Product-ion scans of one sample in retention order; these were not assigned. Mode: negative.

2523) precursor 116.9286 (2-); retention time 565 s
59.0133 25
73.0292 97
87.0451 6
99.9259 107
116.9287 999

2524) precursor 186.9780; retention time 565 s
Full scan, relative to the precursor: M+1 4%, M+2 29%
85.0293 770
125.0973 75
129.0195 999

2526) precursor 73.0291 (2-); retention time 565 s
55.0184 141
73.0292 999

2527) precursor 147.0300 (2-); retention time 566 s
61.9879 70
73.0292 468
85.0293 999
99.0088 108
103.0402 211
117.0194 380
129.0195 580
147.0301 815

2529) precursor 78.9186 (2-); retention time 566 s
61.0202 9
63.9620 124
67.5759 10
67.7985 10
75.3833 10
78.9186 999
83.8954 9

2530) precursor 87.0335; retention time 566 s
57.9716 12
58.9954 17
70.9074 11
81.1040 15
87.0336 999

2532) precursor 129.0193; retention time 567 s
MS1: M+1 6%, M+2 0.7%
85.0293 999
129.0195 107

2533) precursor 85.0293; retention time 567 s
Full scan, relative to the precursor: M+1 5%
67.0992 5
85.0294 999

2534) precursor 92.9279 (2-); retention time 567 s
92.9280 999
93.0346 66

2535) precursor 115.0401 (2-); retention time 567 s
69.0342 172
71.0135 325
71.0499 414
97.0295 35
97.9314 42
113.0246 43
115.0402 999

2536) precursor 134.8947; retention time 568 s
99.9258 10
134.8948 999

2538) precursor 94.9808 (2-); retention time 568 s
79.9571 289
94.9808 999

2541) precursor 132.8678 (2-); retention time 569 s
71.0134 5
75.0085 42
87.0450 17
89.0493 16
115.0036 10
132.8680 999

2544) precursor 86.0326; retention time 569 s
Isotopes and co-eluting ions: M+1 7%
86.0327 999

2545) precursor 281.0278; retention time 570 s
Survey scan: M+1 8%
85.0294 688
129.0195 999

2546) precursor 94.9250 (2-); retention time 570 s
79.9571 856
91.6343 31
94.9251 999

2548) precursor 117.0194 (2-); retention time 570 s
59.0133 329
71.0499 110
73.0292 958
87.0450 152
99.9258 999
117.0195 153

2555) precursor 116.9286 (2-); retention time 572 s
59.0133 42
71.0498 13
73.0292 133
87.0450 19
99.0088 7
99.9259 115
116.9286 999

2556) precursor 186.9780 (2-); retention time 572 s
85.0293 722
125.0973 71
129.0195 999

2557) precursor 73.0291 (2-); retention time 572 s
55.0183 131
73.0292 999

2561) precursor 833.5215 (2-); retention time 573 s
78.9588 279
96.9696 91
152.9960 375
223.0015 169
241.0121 759
253.2175 936
255.2332 248
279.2331 283
281.2487 999
297.0382 89

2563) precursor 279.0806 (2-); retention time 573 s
97.0408 382
109.0408 322
110.0486 439
147.0454 217
160.0770 176
164.0719 999
189.1035 529
201.1036 677
233.0933 784
245.0932 744

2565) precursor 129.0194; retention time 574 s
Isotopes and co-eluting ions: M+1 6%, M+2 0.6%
85.0293 999
129.0195 111

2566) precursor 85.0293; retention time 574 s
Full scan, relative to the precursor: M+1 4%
67.0978 6
85.0293 999

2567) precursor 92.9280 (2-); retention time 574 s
92.9280 999
93.0346 55

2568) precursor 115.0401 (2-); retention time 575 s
69.0342 185
71.0135 191
71.0499 348
97.0295 102
97.9314 20
113.0247 32
115.0402 999

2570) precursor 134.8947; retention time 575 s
99.9258 15
134.8948 999

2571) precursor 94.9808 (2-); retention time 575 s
79.9571 295
94.9808 999

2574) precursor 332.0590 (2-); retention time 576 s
74.3071 811
84.4416 698
134.0470 960
141.0989 781
148.8563 920
182.0504 777
191.7126 770
202.5609 860
239.0416 999
293.6561 804

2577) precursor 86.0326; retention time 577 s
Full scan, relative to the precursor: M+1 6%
86.0327 999

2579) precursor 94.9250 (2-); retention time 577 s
79.9571 452
91.6315 22
91.6347 20
94.9251 999

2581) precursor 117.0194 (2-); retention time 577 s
59.0133 336
71.0499 93
73.0292 999
91.6336 36
99.0089 73
99.9259 353
117.0194 281

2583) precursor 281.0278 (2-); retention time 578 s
85.0293 708
97.0407 52
109.0407 33
110.0487 44
129.0195 999
164.0719 104
189.1035 67
201.1034 69
233.0932 72
245.0934 72

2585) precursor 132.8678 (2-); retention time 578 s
75.0085 33
87.0449 8
89.0493 8
132.8680 999

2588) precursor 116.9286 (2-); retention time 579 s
59.0133 153
71.0499 39
73.0292 429
99.0088 36
99.9258 107
116.9286 999

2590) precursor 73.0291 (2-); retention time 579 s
55.0183 112
73.0292 999

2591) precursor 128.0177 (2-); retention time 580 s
57.9752 708
58.9956 131
74.9907 45
84.0453 70
84.9990 40
85.0293 488
86.0068 268
94.0298 43
101.0067 999
128.0177 965

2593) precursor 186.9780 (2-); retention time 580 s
85.0293 803
125.0973 97
129.0195 999

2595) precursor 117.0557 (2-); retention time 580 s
59.0133 460
71.0499 85
73.0292 999
99.0088 81
99.9258 217
117.0558 269

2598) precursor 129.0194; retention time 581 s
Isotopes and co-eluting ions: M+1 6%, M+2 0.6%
85.0293 999
129.0195 106

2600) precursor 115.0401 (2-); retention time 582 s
69.0342 164
71.0135 142
71.0499 328
97.0295 27
113.0245 27
115.0402 999

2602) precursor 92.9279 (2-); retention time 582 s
92.9280 999
93.0345 77

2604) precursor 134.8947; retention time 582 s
99.9259 11
134.8948 999

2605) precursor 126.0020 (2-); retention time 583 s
50.0030 60
56.9799 999
57.9751 339
83.9912 468
126.0020 285

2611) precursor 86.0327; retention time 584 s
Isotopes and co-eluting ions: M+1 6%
50.0029 10
57.9751 8
86.0327 999

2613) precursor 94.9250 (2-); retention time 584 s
76.9697 27
79.9571 534
94.9251 999

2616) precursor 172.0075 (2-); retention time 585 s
57.9751 504
58.9956 358
84.9989 81
86.0069 137
86.9909 183
94.0298 152
101.0067 737
128.0177 999
134.8656 250
136.8629 315

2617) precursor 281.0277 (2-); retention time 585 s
85.0293 779
110.0486 35
129.0195 999
164.0719 58
201.1037 42
233.0934 47
245.0931 55

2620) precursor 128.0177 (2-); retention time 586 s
57.9751 735
58.9956 129
74.9907 39
84.0453 71
84.9991 38
85.0293 413
86.0069 282
94.0298 42
101.0067 999
128.0177 943

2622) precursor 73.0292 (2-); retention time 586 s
55.0183 80
73.0292 999

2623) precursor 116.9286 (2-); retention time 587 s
59.0133 462
71.0499 33
73.0292 999
99.0088 93
99.9259 72
116.9287 579

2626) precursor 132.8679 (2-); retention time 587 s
75.0085 31
87.0450 9
89.0493 7
115.0037 8
132.8680 999

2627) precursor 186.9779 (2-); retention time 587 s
85.0294 777
125.0972 112
129.0195 999

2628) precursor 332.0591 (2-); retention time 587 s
134.0473 999
155.1940 523
190.5071 532
195.2478 576
208.1228 564
241.6555 540
255.0035 565
295.0237 638
345.5316 627
346.5825 535

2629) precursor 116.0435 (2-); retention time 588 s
59.0133 55
70.0376 153
71.0134 70
71.0499 33
72.0168 73
72.0532 278
73.0292 331
99.9259 164
114.0280 24
116.0435 999

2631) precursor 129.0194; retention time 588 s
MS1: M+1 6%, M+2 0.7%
85.0293 999
129.0195 104

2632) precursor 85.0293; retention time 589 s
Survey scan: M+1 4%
85.0294 999

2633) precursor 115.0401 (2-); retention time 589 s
69.0342 155
71.0135 198
71.0499 355
97.0295 54
113.0245 36
115.0402 999

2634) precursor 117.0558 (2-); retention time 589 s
59.0133 261
73.0292 999
99.0088 93
99.9258 45
117.0558 132

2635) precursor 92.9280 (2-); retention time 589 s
92.9280 999
93.0346 108

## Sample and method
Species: Mus musculus
Acquired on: Thermo Exactive Plus Orbitrap
Preparation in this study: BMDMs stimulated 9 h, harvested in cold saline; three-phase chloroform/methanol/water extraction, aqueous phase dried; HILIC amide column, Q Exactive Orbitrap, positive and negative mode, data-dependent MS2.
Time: 9 h
Material: bone marrow-derived macrophages
Genotype: wild type
Method: HILIC, negative mode
Treatment: LPS
Data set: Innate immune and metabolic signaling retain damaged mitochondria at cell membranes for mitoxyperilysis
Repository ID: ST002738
